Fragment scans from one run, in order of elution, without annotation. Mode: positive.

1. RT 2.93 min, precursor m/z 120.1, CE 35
"mass","Abund [%]"
"119.7","100"

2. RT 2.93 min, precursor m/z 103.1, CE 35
"mass","Abund [%]"
"84.6","100"
"60.0","14"

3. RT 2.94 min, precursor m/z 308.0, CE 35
"mass","Abund [%]"
"307.7","100"
"290.8","1"
"289.8","1"
"266.7","1"
"265.6","2"
"178.9","1"

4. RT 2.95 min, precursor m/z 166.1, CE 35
"mass","Abund [%]"
"165.7","100"

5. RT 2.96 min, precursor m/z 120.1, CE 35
"mass","Abund [%]"
"119.7","100"

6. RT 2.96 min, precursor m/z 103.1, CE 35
"mass","Abund [%]"
"84.7","92"
"82.1","44"
"60.6","100"

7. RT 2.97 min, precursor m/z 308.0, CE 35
"mass","Abund [%]"
"307.7","100"
"273.0","1"
"272.2","1"
"265.6","2"
"178.8","1"

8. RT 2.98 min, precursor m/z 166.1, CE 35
"mass","Abund [%]"
"165.7","100"
"148.8","1"

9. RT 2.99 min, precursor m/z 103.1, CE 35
"mass","Abund [%]"
"84.8","98"
"60.7","100"

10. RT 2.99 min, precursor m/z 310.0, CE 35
"mass","Abund [%]"
"309.7","100"
"292.5","6"
"291.6","2"
"274.6","1"
"267.6","3"
"130.7","6"
"112.7","4"

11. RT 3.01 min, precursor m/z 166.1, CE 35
"mass","Abund [%]"
"165.9","100"

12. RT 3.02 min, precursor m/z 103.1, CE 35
"mass","Abund [%]"
"84.6","92"
"60.8","100"

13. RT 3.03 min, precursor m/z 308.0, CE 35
"mass","Abund [%]"
"307.7","100"
"289.8","1"
"272.7","1"
"265.7","3"

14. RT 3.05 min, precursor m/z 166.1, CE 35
"mass","Abund [%]"
"165.7","100"
"147.9","1"
"137.9","1"

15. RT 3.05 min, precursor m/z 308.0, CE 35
"mass","Abund [%]"
"307.7","100"
"289.8","1"
"266.8","1"
"265.7","2"

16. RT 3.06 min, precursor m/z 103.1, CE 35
"mass","Abund [%]"
"84.7","100"
"82.0","2"
"60.6","55"

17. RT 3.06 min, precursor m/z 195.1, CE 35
"mass","Abund [%]"
"194.7","100"
"187.2","1"
"180.9","1"
"180.0","1"
"166.9","1"
"164.9","1"
"158.9","1"
"151.0","1"
"148.8","1"
"146.8","1"
"136.9","1"
"132.9","1"
"120.9","1"
"112.9","1"
"106.8","1"
"94.9","1"

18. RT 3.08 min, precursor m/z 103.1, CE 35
"mass","Abund [%]"
"84.7","100"

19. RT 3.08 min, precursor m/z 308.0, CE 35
"mass","Abund [%]"
"307.6","100"
"302.1","1"
"298.8","1"
"290.8","1"
"289.8","1"
"287.9","1"
"285.3","1"
"279.8","1"
"277.7","1"
"271.7","1"
"266.7","1"
"265.7","2"
"263.1","1"
"262.2","1"
"249.9","1"
"249.0","1"
"248.2","1"
"244.9","1"
"244.1","1"
"239.9","1"
"236.9","1"
"221.9","1"
"212.8","1"
"203.9","1"
"178.8","1"
"168.9","1"
"161.8","1"
"127.1","1"

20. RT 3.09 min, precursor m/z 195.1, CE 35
"mass","Abund [%]"
"194.8","100"

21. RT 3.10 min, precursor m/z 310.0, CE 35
"mass","Abund [%]"
"309.7","100"
"292.4","11"
"291.6","1"
"281.8","1"
"274.6","2"
"267.6","2"
"130.7","7"
"130.0","1"
"112.7","7"

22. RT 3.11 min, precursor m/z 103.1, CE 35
"mass","Abund [%]"
"84.7","100"
"60.7","65"

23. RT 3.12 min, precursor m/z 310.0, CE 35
"mass","Abund [%]"
"309.6","100"
"300.3","1"
"293.3","1"
"292.4","9"
"291.6","1"
"290.9","1"
"286.3","1"
"281.8","1"
"274.7","2"
"274.0","1"
"268.8","1"
"267.7","3"
"267.1","1"
"263.8","1"
"250.0","1"
"179.9","1"
"130.5","9"
"129.1","1"
"112.7","8"

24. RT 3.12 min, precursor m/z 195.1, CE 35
"mass","Abund [%]"
"194.8","100"

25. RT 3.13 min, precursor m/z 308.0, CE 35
"mass","Abund [%]"
"307.7","100"
"265.6","2"
"178.8","1"

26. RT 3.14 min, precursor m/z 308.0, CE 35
"mass","Abund [%]"
"307.7","100"
"289.8","1"
"265.7","2"
"178.8","1"

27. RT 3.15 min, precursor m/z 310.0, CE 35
"mass","Abund [%]"
"309.7","100"
"292.4","13"
"291.2","1"
"274.6","3"
"267.7","3"
"130.7","9"
"130.1","1"
"112.7","9"

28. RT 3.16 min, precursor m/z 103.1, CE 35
"mass","Abund [%]"
"85.9","12"
"84.6","100"

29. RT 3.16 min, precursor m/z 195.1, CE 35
"mass","Abund [%]"
"194.8","100"

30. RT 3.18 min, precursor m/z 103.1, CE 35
"mass","Abund [%]"
"84.6","100"
"81.0","10"

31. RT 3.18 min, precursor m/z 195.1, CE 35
"mass","Abund [%]"
"194.8","100"

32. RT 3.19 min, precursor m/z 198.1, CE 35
"mass","Abund [%]"
"179.7","100"

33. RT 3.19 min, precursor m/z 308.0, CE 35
"mass","Abund [%]"
"307.7","100"
"289.8","1"
"265.6","2"

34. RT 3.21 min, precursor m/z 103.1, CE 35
"mass","Abund [%]"
"84.7","100"
"82.1","39"
"60.5","75"

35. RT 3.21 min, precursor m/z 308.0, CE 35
"mass","Abund [%]"
"307.7","100"
"290.7","1"
"289.7","1"
"279.9","1"
"266.7","1"
"265.6","2"
"178.8","1"

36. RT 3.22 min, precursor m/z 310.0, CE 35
"mass","Abund [%]"
"309.7","100"
"292.4","12"
"291.5","3"
"274.4","3"
"267.7","2"
"130.5","12"
"112.7","9"

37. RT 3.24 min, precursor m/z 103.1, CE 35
"mass","Abund [%]"
"91.0","21"
"84.7","100"
"82.2","31"
"60.6","57"

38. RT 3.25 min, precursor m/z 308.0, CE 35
"mass","Abund [%]"
"307.7","100"
"290.8","1"
"289.8","1"
"279.8","1"
"265.7","2"
"178.8","1"

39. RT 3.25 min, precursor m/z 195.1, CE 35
"mass","Abund [%]"
"194.8","100"

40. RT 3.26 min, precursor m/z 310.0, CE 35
"mass","Abund [%]"
"309.7","100"
"292.5","11"
"291.9","4"
"291.1","1"
"281.8","1"
"274.5","3"
"267.7","3"
"130.5","12"
"112.7","11"

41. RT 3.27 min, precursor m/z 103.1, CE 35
"mass","Abund [%]"
"84.6","100"
"82.0","10"
"60.7","31"

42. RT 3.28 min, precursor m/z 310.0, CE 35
"mass","Abund [%]"
"309.7","100"
"292.3","15"
"274.6","3"
"274.0","1"
"267.6","2"
"263.8","1"
"130.7","10"
"130.1","2"
"112.7","12"

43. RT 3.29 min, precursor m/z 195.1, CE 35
"mass","Abund [%]"
"194.7","100"
"176.8","1"
"174.1","1"
"167.0","1"
"148.9","1"
"136.9","1"
"109.0","1"
"89.0","1"

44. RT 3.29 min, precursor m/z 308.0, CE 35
"mass","Abund [%]"
"307.7","100"
"289.8","1"
"265.7","2"
"178.9","1"

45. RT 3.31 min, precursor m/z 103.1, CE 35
"mass","Abund [%]"
"84.5","74"
"60.6","100"

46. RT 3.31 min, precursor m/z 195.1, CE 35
"mass","Abund [%]"
"194.8","100"

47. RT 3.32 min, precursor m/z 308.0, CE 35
"mass","Abund [%]"
"307.7","100"
"289.7","1"
"266.8","1"
"265.7","2"

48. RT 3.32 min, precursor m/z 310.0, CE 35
"mass","Abund [%]"
"309.7","100"
"292.4","15"
"291.3","1"
"290.2","1"
"274.5","3"
"267.6","2"
"130.7","9"
"130.1","2"
"112.7","11"

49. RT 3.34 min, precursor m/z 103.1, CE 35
"mass","Abund [%]"
"84.7","100"
"60.7","57"

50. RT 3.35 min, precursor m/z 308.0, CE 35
"mass","Abund [%]"
"307.7","100"
"289.8","1"
"265.7","2"

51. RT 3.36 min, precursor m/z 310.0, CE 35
"mass","Abund [%]"
"309.7","100"
"292.3","11"
"290.7","1"
"289.8","1"
"274.7","2"
"273.9","1"
"268.8","1"
"267.7","2"
"264.8","1"
"263.9","1"
"246.7","1"
"130.6","9"
"112.7","7"

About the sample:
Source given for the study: Solanum lycopersicum
Instrument: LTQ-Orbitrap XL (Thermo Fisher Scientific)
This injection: cultivar: Micro-Tom; tissue: fruit; ecotype: Micro-Tom
Data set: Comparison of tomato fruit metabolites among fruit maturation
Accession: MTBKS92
